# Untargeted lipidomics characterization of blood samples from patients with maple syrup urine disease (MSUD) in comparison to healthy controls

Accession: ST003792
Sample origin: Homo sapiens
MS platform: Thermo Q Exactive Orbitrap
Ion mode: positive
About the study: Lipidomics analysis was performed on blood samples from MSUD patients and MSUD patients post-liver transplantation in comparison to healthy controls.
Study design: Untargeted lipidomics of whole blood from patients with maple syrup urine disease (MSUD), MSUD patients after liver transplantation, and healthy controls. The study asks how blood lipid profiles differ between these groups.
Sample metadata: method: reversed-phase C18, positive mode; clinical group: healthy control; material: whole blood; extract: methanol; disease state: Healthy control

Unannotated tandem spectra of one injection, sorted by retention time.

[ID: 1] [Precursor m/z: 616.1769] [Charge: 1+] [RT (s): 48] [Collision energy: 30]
#mz	INTENSITY
61.907	3
77.928	2
149.812	2
167.166	2
195.002	2
246.053	2
317.882	2
498.155	4
543.154	3
557.163	63
616.177	100
$$$$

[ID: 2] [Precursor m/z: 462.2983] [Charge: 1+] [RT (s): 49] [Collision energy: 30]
#mz	INTENSITY
56.996	57
61.007	72
117.920	70
211.999	100
225.084	74
349.022	73
$$$$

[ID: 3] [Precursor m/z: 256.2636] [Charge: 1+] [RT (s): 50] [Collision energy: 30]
#mz	INTENSITY
65.042	58
65.046	52
69.895	54
97.978	66
156.121	70
222.780	72
256.263	100
$$$$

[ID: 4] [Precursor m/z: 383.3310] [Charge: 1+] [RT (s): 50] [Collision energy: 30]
#mz	INTENSITY
65.053	28
82.087	32
101.094	33
103.946	32
150.896	33
291.232	38
328.391	41
383.331	100
$$$$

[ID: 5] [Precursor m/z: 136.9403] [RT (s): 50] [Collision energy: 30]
#mz	INTENSITY
134.143	100
$$$$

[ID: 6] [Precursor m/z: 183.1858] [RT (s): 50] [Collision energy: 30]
#mz	INTENSITY
71.086	16
98.097	21
98.985	16
100.025	23
123.081	28
142.035	46
158.915	19
160.046	31
165.139	16
183.186	100
$$$$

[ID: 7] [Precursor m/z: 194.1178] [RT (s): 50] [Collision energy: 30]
#mz	INTENSITY
53.889	8
56.736	11
61.594	8
97.053	9
100.687	10
135.044	23
194.118	100
$$$$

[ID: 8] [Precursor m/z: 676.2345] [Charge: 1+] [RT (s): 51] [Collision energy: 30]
#mz	INTENSITY
367.452	2
557.164	38
616.177	100
$$$$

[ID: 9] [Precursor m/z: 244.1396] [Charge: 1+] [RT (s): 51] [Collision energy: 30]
#mz	INTENSITY
83.006	2
101.009	16
107.991	3
119.019	100
124.025	3
137.030	37
138.993	3
142.035	69
143.056	8
160.046	29
161.030	4
161.066	77
179.040	10
179.077	67
184.082	6
$$$$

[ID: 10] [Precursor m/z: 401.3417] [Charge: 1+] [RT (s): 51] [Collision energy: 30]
#mz	INTENSITY
50.989	68
54.942	57
162.177	73
162.794	78
306.832	78
317.336	100
$$$$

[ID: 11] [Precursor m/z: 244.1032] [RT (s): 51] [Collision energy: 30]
#mz	INTENSITY
101.009	20
119.019	100
124.025	5
137.030	35
142.035	62
143.056	5
160.046	18
161.029	4
161.045	3
161.066	74
179.040	9
179.076	60
184.082	7
$$$$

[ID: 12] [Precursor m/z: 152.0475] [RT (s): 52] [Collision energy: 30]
#mz	INTENSITY
58.066	13
59.074	25
84.006	5
96.000	5
152.047	100
$$$$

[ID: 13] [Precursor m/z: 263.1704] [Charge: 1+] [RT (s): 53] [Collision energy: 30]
#mz	INTENSITY
101.009	23
119.020	97
137.029	40
143.056	22
161.066	100
179.077	77
$$$$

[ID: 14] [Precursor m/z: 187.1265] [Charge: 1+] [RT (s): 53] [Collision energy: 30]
#mz	INTENSITY
83.086	29
88.017	18
88.022	100
97.049	17
187.127	76
$$$$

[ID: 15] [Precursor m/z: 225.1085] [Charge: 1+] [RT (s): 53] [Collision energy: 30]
#mz	INTENSITY
101.009	19
119.019	71
124.025	8
137.030	29
142.035	100
160.046	41
161.066	35
165.052	3
179.040	3
179.076	27
184.082	3
202.092	3
207.150	2
$$$$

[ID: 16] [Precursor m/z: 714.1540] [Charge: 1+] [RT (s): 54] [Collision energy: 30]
#mz	INTENSITY
57.992	54
125.893	67
369.020	84
409.918	100
523.263	81
$$$$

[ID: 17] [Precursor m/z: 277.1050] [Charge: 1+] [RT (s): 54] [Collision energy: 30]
#mz	INTENSITY
57.979	32
83.879	35
130.086	45
157.050	41
160.974	100
174.113	68
214.928	44
277.106	54
$$$$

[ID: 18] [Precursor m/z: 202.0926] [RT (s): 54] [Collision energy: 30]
#mz	INTENSITY
50.032	49
62.984	65
71.988	51
79.991	49
102.092	84
110.870	54
119.019	82
137.030	84
142.035	100
144.866	62
$$$$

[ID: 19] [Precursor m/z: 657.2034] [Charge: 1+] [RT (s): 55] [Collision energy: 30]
#mz	INTENSITY
56.011	4
60.980	4
84.906	4
237.195	6
286.812	6
309.370	5
316.715	6
325.855	5
380.381	5
459.909	5
510.176	6
535.880	6
557.162	34
593.676	6
616.177	100
$$$$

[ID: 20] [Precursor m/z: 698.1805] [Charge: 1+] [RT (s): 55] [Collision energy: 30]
#mz	INTENSITY
54.289	37
54.783	37
91.551	76
91.556	100
105.609	44
113.511	48
125.251	47
274.526	59
284.210	52
342.917	47
$$$$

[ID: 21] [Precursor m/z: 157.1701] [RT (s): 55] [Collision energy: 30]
#mz	INTENSITY
54.974	7
62.995	9
65.913	8
111.075	8
124.045	9
157.170	100
$$$$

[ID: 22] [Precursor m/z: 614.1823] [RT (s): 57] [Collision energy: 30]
#mz	INTENSITY
172.186	49
181.930	50
195.910	44
246.271	54
279.134	49
334.992	51
582.380	60
614.181	100
$$$$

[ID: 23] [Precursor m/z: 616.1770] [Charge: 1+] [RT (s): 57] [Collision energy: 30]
#mz	INTENSITY
61.907	5
96.973	3
141.183	3
153.170	3
163.003	3
291.755	4
297.862	3
395.773	3
492.264	4
498.152	5
507.949	4
557.163	68
616.177	100
$$$$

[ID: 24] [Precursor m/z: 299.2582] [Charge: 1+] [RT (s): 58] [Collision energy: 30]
#mz	INTENSITY
56.508	40
59.924	43
60.205	43
61.633	39
62.257	42
62.883	40
73.638	41
91.551	100
91.556	70
103.348	50
149.955	47
150.794	50
182.331	45
$$$$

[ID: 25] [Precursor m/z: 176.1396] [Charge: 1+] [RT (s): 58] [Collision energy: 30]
#mz	INTENSITY
57.487	19
83.507	22
91.550	25
102.458	23
118.087	100
$$$$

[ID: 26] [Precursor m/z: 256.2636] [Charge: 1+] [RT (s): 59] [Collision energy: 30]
#mz	INTENSITY
60.015	49
77.905	56
89.061	73
256.262	100
$$$$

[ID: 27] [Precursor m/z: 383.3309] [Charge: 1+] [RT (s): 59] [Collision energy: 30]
#mz	INTENSITY
84.983	27
154.927	35
154.981	32
262.172	28
383.330	100
$$$$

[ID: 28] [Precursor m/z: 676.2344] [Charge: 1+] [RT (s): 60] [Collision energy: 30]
#mz	INTENSITY
262.837	2
557.164	26
616.177	100
$$$$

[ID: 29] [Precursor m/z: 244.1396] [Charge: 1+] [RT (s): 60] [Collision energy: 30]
#mz	INTENSITY
101.009	25
117.133	3
119.019	100
124.025	6
137.030	44
142.035	65
143.056	4
146.827	2
152.013	3
160.046	15
161.029	4
161.045	4
161.066	81
179.040	9
179.077	53
184.082	5
$$$$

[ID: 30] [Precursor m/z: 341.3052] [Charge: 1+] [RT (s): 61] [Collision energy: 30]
#mz	INTENSITY
55.606	35
58.993	46
63.304	44
90.943	39
91.556	100
97.346	41
101.324	47
104.816	43
$$$$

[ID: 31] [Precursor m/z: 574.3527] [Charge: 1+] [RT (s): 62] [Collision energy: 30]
#mz	INTENSITY
104.910	49
162.022	100
163.063	57
282.688	64
288.969	79
339.001	57
420.383	60
427.299	80
$$$$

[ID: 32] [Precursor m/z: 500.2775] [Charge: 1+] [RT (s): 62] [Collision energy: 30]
#mz	INTENSITY
53.899	75
64.984	79
174.821	100
237.122	92
381.681	90
$$$$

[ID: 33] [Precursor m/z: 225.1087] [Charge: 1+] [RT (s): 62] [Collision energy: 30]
#mz	INTENSITY
82.999	2
101.009	10
102.129	2
119.019	60
124.025	8
137.030	25
142.035	100
160.046	37
161.066	34
179.076	29
$$$$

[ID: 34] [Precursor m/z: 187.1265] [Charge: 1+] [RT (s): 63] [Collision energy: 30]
#mz	INTENSITY
55.473	20
63.570	20
69.411	21
73.130	22
83.086	36
88.022	100
91.553	85
187.127	81
$$$$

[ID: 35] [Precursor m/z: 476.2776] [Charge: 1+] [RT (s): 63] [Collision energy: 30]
#mz	INTENSITY
153.803	94
164.996	93
250.961	88
396.459	100
$$$$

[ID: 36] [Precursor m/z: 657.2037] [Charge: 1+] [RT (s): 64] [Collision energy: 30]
#mz	INTENSITY
51.065	6
78.886	7
81.869	7
195.023	9
345.291	7
392.811	8
552.419	12
557.166	44
616.176	100
$$$$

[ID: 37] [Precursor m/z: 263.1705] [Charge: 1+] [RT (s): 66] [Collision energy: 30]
#mz	INTENSITY
55.899	8
83.098	9
101.009	11
119.019	78
121.970	12
137.029	24
161.066	100
179.077	59
249.849	12
$$$$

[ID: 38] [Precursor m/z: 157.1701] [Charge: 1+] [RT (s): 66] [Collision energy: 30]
#mz	INTENSITY
51.192	7
79.768	7
91.562	8
101.108	11
115.507	8
115.744	9
140.745	8
157.170	100
$$$$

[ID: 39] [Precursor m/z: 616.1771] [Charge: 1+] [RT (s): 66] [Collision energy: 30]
#mz	INTENSITY
97.853	4
111.963	4
241.961	5
351.984	5
557.164	71
616.177	100
$$$$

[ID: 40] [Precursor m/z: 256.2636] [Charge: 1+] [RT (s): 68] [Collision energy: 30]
#mz	INTENSITY
91.554	100
95.160	37
97.317	47
127.533	40
151.215	44
237.944	48
256.263	61
$$$$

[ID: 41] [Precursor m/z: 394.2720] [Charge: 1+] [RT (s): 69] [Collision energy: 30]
#mz	INTENSITY
52.174	32
56.422	36
59.021	33
68.367	34
71.367	35
98.713	40
117.309	43
278.285	100
382.199	46
384.511	40
$$$$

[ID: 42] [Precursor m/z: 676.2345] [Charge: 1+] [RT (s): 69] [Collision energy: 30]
#mz	INTENSITY
92.035	3
557.165	40
570.037	4
616.177	100
$$$$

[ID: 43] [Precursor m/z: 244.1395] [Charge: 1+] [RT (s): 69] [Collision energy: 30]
#mz	INTENSITY
58.046	2
97.918	2
101.009	22
119.019	100
124.025	6
137.030	35
142.035	60
160.034	3
160.046	17
161.043	3
161.066	78
179.040	5
179.077	50
184.083	5
202.092	3
$$$$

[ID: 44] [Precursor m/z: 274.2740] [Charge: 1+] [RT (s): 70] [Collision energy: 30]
#mz	INTENSITY
60.933	12
76.940	13
113.848	14
274.273	100
$$$$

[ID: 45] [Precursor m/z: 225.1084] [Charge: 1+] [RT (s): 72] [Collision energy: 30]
#mz	INTENSITY
101.009	15
119.019	65
124.025	7
137.030	26
142.035	100
160.046	38
161.066	37
179.040	2
179.076	29
$$$$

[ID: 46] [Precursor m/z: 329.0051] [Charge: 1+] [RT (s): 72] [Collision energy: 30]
#mz	INTENSITY
56.083	17
70.096	19
98.985	100
178.186	23
$$$$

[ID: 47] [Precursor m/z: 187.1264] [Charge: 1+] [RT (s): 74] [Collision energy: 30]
#mz	INTENSITY
80.046	20
88.022	100
104.993	30
126.837	19
129.890	22
166.131	21
171.954	21
183.154	21
187.126	63
$$$$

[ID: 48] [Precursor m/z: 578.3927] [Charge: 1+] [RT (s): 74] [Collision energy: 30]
#mz	INTENSITY
61.905	11
91.893	14
104.107	100
112.972	12
114.122	14
184.074	100
197.878	16
207.925	16
520.338	56
$$$$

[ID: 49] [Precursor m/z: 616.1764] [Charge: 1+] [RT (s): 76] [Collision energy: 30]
#mz	INTENSITY
138.934	5
503.058	5
549.918	5
557.164	68
574.450	5
616.178	100
$$$$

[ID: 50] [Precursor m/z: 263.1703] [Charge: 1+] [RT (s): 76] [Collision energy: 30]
#mz	INTENSITY
101.009	23
119.019	86
137.029	29
161.066	100
179.039	10
179.076	46
$$$$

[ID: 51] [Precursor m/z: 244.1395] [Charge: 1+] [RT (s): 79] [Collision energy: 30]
#mz	INTENSITY
50.047	3
101.009	24
119.019	100
124.025	6
137.030	42
142.035	53
143.055	4
160.046	17
161.066	77
179.076	50
184.082	4
$$$$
